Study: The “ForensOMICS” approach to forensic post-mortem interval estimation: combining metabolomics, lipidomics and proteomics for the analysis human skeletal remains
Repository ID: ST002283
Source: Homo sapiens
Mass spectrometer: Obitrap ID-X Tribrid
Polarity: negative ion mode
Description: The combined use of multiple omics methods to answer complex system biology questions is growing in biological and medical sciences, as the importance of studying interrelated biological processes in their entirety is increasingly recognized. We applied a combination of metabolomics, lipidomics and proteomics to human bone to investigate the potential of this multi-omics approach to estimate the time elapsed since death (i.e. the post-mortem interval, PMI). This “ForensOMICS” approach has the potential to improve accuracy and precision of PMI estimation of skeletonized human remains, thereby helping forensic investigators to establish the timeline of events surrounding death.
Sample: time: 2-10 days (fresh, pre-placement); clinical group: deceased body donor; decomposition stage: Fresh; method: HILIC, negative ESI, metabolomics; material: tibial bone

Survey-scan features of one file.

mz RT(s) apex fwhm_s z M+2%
642.376 330 7.5e4 9 - -
632.359 330 3.5e4 7 - -
477.341 330 3.1e4 8 - -
730.327 331 6.6e4 27 - -
774.534 332 6.3e4 6 - -
370.158 332 3.1e4 27 - -
467.445 332 4.1e4 7 - -
773.530 334 1.2e5 6 - -
697.512 334 4.9e4 17 - -
532.398 334 4.3e4 4 - -
793.489 334 3.6e4 9 1 -
670.491 335 5.0e4 25 - -
674.510 336 4.1e4 11 1 -
605.334 338 5.0e4 57 - -
526.445 338 1.3e5 6 1 -
431.351 338 4.8e4 8 - -
516.417 339 8.1e4 7 1 32
543.435 339 7.5e4 7 - -
523.362 339 6.5e4 6 1 -
640.422 339 4.8e4 5 - -
700.526 341 4.7e4 11 - -
789.535 342 3.4e4 6 1 -
1181.747 343 3.9e4 5 1 -
409.309 344 1.4e5 6 1 -
719.505 344 3.5e4 7 - -
671.483 345 3.4e4 6 - -
569.451 346 1.1e5 6 1 -
666.438 346 5.8e4 6 1 -
544.430 346 4.0e4 4 - -
542.432 347 1.1e5 6 - -
765.573 351 7.8e4 8 1 -
491.248 351 3.4e4 24 - -
446.261 352 3.5e4 51 - -
869.521 353 1.4e5 6 1 13
723.518 353 5.0e4 5 1 33
673.522 353 3.7e4 6 - -
791.506 353 3.1e4 7 - -
937.508 353 8.5e4 7 1 15
703.512 353 4.2e4 16 - -
515.387 353 3.4e4 6 1 -
